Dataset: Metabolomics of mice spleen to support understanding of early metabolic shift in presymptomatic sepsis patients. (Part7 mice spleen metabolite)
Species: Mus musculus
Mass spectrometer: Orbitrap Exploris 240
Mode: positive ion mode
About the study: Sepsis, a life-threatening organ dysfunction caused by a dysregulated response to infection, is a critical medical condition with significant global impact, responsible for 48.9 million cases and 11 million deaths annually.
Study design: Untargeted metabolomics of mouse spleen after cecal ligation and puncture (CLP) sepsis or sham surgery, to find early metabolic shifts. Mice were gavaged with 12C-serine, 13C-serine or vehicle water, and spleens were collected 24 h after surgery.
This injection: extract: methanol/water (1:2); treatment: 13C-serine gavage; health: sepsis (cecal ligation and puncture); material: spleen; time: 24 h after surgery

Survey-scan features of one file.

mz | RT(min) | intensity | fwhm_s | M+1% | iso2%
160.181 | 0.96 | 3.9e5 | 4 | 11 | -
84.960 | 1.01 | 2.3e6 | 2 | - | -
119.019 | 1.01 | 1.9e6 | 3 | 12 | 13
86.993 | 1.01 | 1.2e6 | 3 | 12 | 15
101.008 | 1.01 | 1.2e6 | 3 | 12 | 14
132.998 | 1.01 | 7.6e5 | 3 | 3 | 21
105.003 | 1.01 | 7.2e5 | 3 | 15 | 17
218.984 | 1.01 | 6.4e5 | 3 | 21 | 29
216.951 | 1.01 | 6.3e5 | 3 | - | -
130.965 | 1.01 | 5.8e5 | 3 | - | -
114.988 | 1.01 | 4.2e5 | 3 | - | -
234.961 | 1.01 | 4.0e5 | 2 | - | -
232.999 | 1.01 | 3.3e5 | 2 | - | -
68.982 | 1.01 | 3.2e5 | 3 | - | -
232.923 | 1.01 | 3.0e5 | 3 | - | -
102.970 | 1.01 | 3.0e5 | 3 | - | -
148.977 | 1.01 | 2.9e5 | 53 | - | -
89.107 | 1.02 | 1.9e6 | 3 | - | -
284.172 | 1.04 | 3.6e5 | 3 | - | -
69.045 | 1.04 | 3.4e5 | 5 | - | -
627.201 | 1.06 | 4.4e5 | 3 | - | -
116.071 | 1.06 | 3.0e5 | 3 | - | -
169.095 | 1.07 | 3.1e6 | 3 | - | -
298.187 | 1.07 | 2.8e6 | 3 | 14 | -
191.077 | 1.07 | 1.4e6 | 2 | - | -
84.081 | 1.07 | 7.4e5 | 3 | - | -
112.087 | 1.07 | 3.1e5 | 4 | - | -
258.899 | 1.08 | 2.1e6 | 3 | - | -
185.069 | 1.08 | 2.0e6 | 3 | - | -
180.904 | 1.08 | 1.7e6 | 2 | - | -
214.850 | 1.08 | 9.7e5 | 2 | - | -
158.922 | 1.08 | 6.5e5 | 2 | - | -
224.028 | 1.08 | 5.1e5 | 2 | - | -
90.977 | 1.08 | 3.3e5 | 3 | - | -
174.896 | 1.09 | 1.8e6 | 3 | - | -
120.966 | 1.09 | 4.7e5 | 3 | - | -
272.101 | 1.09 | 3.7e5 | 3 | - | -
336.949 | 1.09 | 3.4e5 | 3 | - | -
84.911 | 1.09 | 3.1e5 | 3 | - | -
261.156 | 1.10 | 1.7e6 | 2 | - | -
204.134 | 1.10 | 1.5e6 | 3 | - | -
112.896 | 1.10 | 1.5e6 | 3 | - | -
234.145 | 1.10 | 1.5e6 | 3 | 10 | -
298.993 | 1.10 | 9.9e5 | 3 | 7 | -
179.982 | 1.10 | 8.9e5 | 3 | - | -
164.008 | 1.10 | 5.5e5 | 3 | - | -
283.019 | 1.10 | 4.5e5 | 4 | - | -
129.102 | 1.10 | 3.7e5 | 4 | - | -
142.026 | 1.11 | 3.1e6 | 3 | - | -
303.214 | 1.11 | 2.7e6 | 2 | - | -
76.039 | 1.11 | 2.4e6 | 3 | - | -
161.128 | 1.11 | 1.7e6 | 3 | - | -
198.097 | 1.11 | 1.2e6 | 3 | - | -
243.026 | 1.11 | 8.5e5 | 3 | - | -
270.120 | 1.11 | 6.9e5 | 2 | - | -
171.017 | 1.11 | 6.2e5 | 2 | - | -
109.028 | 1.11 | 4.7e5 | 3 | - | -
261.037 | 1.11 | 4.4e5 | 6 | - | -
88.039 | 1.12 | 2.7e6 | 3 | 6 | -
213.098 | 1.12 | 2.6e6 | 3 | - | -
116.034 | 1.12 | 1.9e6 | 3 | 5 | -
87.055 | 1.12 | 1.1e6 | 3 | - | -
148.004 | 1.12 | 1.0e6 | 3 | - | -
163.978 | 1.12 | 1.0e6 | 2 | - | -
170.092 | 1.12 | 9.6e5 | 2 | - | -
95.060 | 1.12 | 3.9e5 | 4 | - | -
83.060 | 1.12 | 3.0e5 | 3 | - | -
251.037 | 1.13 | 2.8e6 | 3 | - | -
275.171 | 1.13 | 2.7e6 | 4 | 14 | -
108.011 | 1.13 | 9.8e5 | 3 | - | -
74.024 | 1.13 | 8.1e5 | 3 | - | -
196.968 | 1.13 | 5.7e5 | 3 | - | -
157.074 | 1.13 | 4.0e5 | 3 | - | -
262.140 | 1.14 | 2.4e6 | 3 | 9 | -
222.029 | 1.14 | 2.2e6 | 4 | 6 | 7
86.096 | 1.14 | 1.9e6 | 3 | - | -
113.000 | 1.14 | 1.8e6 | 3 | - | -
185.071 | 1.14 | 8.7e5 | 3 | - | -
193.082 | 1.14 | 8.1e5 | 3 | - | -
206.055 | 1.14 | 8.1e5 | 3 | - | -
125.000 | 1.14 | 7.3e5 | 3 | - | -
445.206 | 1.14 | 4.2e5 | 3 | - | -
283.998 | 1.14 | 3.8e5 | 3 | - | -
220.093 | 1.16 | 2.1e6 | 3 | 7 | -
216.063 | 1.16 | 1.8e6 | 3 | - | -
198.053 | 1.16 | 5.1e5 | 2 | - | -
358.210 | 1.16 | 5.0e5 | 3 | - | -
401.216 | 1.16 | 4.7e5 | 3 | - | -
262.176 | 1.16 | 3.0e5 | 3 | - | -
248.161 | 1.17 | 2.7e6 | 5 | 10 | -
203.066 | 1.17 | 4.8e5 | 3 | - | -
327.041 | 1.17 | 4.5e5 | 3 | - | -
189.980 | 1.17 | 3.7e5 | 3 | - | -
262.151 | 1.18 | 1.8e6 | 3 | - | -
250.122 | 1.18 | 1.7e6 | 2 | 11 | -
84.044 | 1.18 | 1.3e6 | 2 | - | -
163.071 | 1.18 | 8.4e5 | 3 | - | -
101.071 | 1.18 | 5.9e5 | 2 | - | -
248.088 | 1.18 | 4.5e5 | 5 | - | -
326.108 | 1.18 | 3.4e5 | 3 | - | -
258.144 | 1.18 | 3.4e5 | 5 | - | -
257.125 | 1.19 | 1.6e6 | 3 | - | -
159.076 | 1.19 | 9.2e5 | 3 | - | -
118.086 | 1.19 | 6.6e5 | 5 | - | -
289.162 | 1.19 | 5.2e5 | 4 | - | -
209.103 | 1.19 | 3.5e5 | 3 | - | -
116.071 | 1.20 | 1.8e6 | 3 | - | -
176.116 | 1.20 | 1.5e6 | 3 | - | -
221.077 | 1.20 | 1.1e6 | 5 | 10 | -
358.185 | 1.20 | 9.2e5 | 3 | - | -
247.058 | 1.20 | 7.3e5 | 3 | - | -
132.066 | 1.20 | 3.2e5 | 3 | - | -
296.066 | 1.21 | 3.0e6 | 3 | 8 | -
515.213 | 1.21 | 2.1e6 | 2 | - | -
158.092 | 1.21 | 1.6e6 | 3 | - | -
280.092 | 1.21 | 1.2e6 | 3 | 15 | -
130.098 | 1.21 | 7.5e5 | 3 | - | -
192.123 | 1.21 | 7.5e5 | 3 | - | -
204.098 | 1.21 | 7.4e5 | 4 | - | -
157.108 | 1.21 | 6.3e5 | 3 | - | -
271.104 | 1.21 | 3.0e5 | 6 | - | -
102.055 | 1.22 | 2.6e6 | 5 | 5 | -
157.170 | 1.22 | 2.4e6 | 3 | 10 | -
84.044 | 1.22 | 2.2e6 | 4 | - | -
198.124 | 1.22 | 1.3e6 | 3 | - | -
191.066 | 1.22 | 9.9e5 | 3 | - | -
247.985 | 1.22 | 7.9e5 | 3 | - | -
124.087 | 1.22 | 6.7e5 | 3 | - | -
284.135 | 1.22 | 5.5e5 | 3 | - | -
125.001 | 1.22 | 4.7e5 | 3 | - | -
153.092 | 1.22 | 4.4e5 | 3 | - | -
349.033 | 1.22 | 4.1e5 | 3 | - | -
173.056 | 1.22 | 3.0e5 | 3 | - | -
104.071 | 1.23 | 1.4e6 | 2 | - | -
198.097 | 1.23 | 7.0e5 | 5 | - | -
332.193 | 1.23 | 6.3e5 | 3 | - | -
270.120 | 1.23 | 4.7e5 | 3 | - | -
207.098 | 1.24 | 1.9e6 | 3 | - | -
234.108 | 1.24 | 1.6e6 | 3 | - | -
160.097 | 1.24 | 5.8e5 | 2 | - | -
161.128 | 1.25 | 2.0e6 | 3 | - | -
144.102 | 1.25 | 1.2e6 | 3 | - | -
290.146 | 1.25 | 4.8e5 | 3 | - | -
285.119 | 1.25 | 4.1e5 | 4 | - | -
249.072 | 1.27 | 1.0e6 | 3 | - | -
122.027 | 1.27 | 7.1e5 | 3 | - | -
243.183 | 1.27 | 3.0e5 | 3 | - | -
205.082 | 1.28 | 1.4e6 | 3 | - | -
289.162 | 1.28 | 1.4e6 | 3 | 11 | -
203.053 | 1.28 | 6.6e5 | 4 | - | -
207.207 | 1.28 | 5.8e5 | 3 | - | -
219.027 | 1.28 | 4.5e5 | 4 | - | -
180.087 | 1.28 | 4.4e5 | 7 | - | -
244.093 | 1.28 | 4.1e5 | 3 | - | -
217.082 | 1.29 | 7.3e5 | 3 | - | -
176.103 | 1.30 | 4.8e5 | 3 | - | -
189.087 | 1.30 | 3.6e5 | 6 | - | -
363.235 | 1.31 | 1.4e6 | 3 | - | -
244.166 | 1.31 | 3.6e5 | 3 | - | -
241.129 | 1.31 | 3.2e5 | 3 | - | -
204.098 | 1.32 | 9.0e5 | 3 | 9 | -
262.103 | 1.32 | 8.6e5 | 4 | 12 | -
186.087 | 1.32 | 7.3e5 | 3 | - | -
187.071 | 1.32 | 6.9e5 | 3 | - | -
173.042 | 1.32 | 6.0e5 | 3 | - | -
73.969 | 1.32 | 3.7e5 | 38 | - | -
247.153 | 1.32 | 3.6e5 | 3 | - | -
168.087 | 1.32 | 3.4e5 | 3 | - | -
318.202 | 1.32 | 3.0e5 | 3 | - | -
147.076 | 1.33 | 3.0e6 | 3 | 6 | -
204.087 | 1.33 | 2.4e6 | 3 | 13 | -
198.089 | 1.33 | 1.7e6 | 3 | - | -
184.073 | 1.33 | 1.7e6 | 5 | 6 | -
222.097 | 1.33 | 1.1e6 | 3 | - | -
260.053 | 1.33 | 1.1e6 | 3 | 10 | -
186.076 | 1.33 | 1.1e6 | 3 | 10 | -
244.079 | 1.33 | 1.0e6 | 3 | 8 | -
256.069 | 1.33 | 7.0e5 | 2 | - | -
138.055 | 1.33 | 4.4e5 | 3 | - | -
126.055 | 1.33 | 3.7e5 | 3 | - | -
168.066 | 1.33 | 3.6e5 | 3 | - | -
200.103 | 1.33 | 3.1e5 | 2 | - | -
201.087 | 1.34 | 1.5e6 | 3 | 7 | -
235.092 | 1.34 | 9.1e5 | 3 | 8 | -
159.076 | 1.34 | 7.8e5 | 3 | - | -
240.095 | 1.34 | 6.4e5 | 3 | - | -
209.019 | 1.34 | 3.5e5 | 3 | - | -
90.055 | 1.35 | 2.6e6 | 3 | 3 | -
104.071 | 1.35 | 2.3e6 | 3 | - | -
370.074 | 1.35 | 6.3e5 | 3 | - | -
86.060 | 1.35 | 6.1e5 | 2 | - | -
264.119 | 1.35 | 3.4e5 | 3 | - | -
276.167 | 1.37 | 3.1e6 | 3 | 10 | -
290.146 | 1.38 | 1.0e6 | 3 | - | -
192.979 | 1.38 | 4.1e5 | 3 | - | -
117.959 | 1.39 | 1.5e6 | 29 | - | -
191.102 | 1.39 | 1.2e6 | 3 | - | -
172.166 | 1.39 | 8.0e5 | 3 | - | -
69.137 | 1.39 | 8.0e5 | 3 | - | -
111.148 | 1.39 | 6.7e5 | 3 | - | -
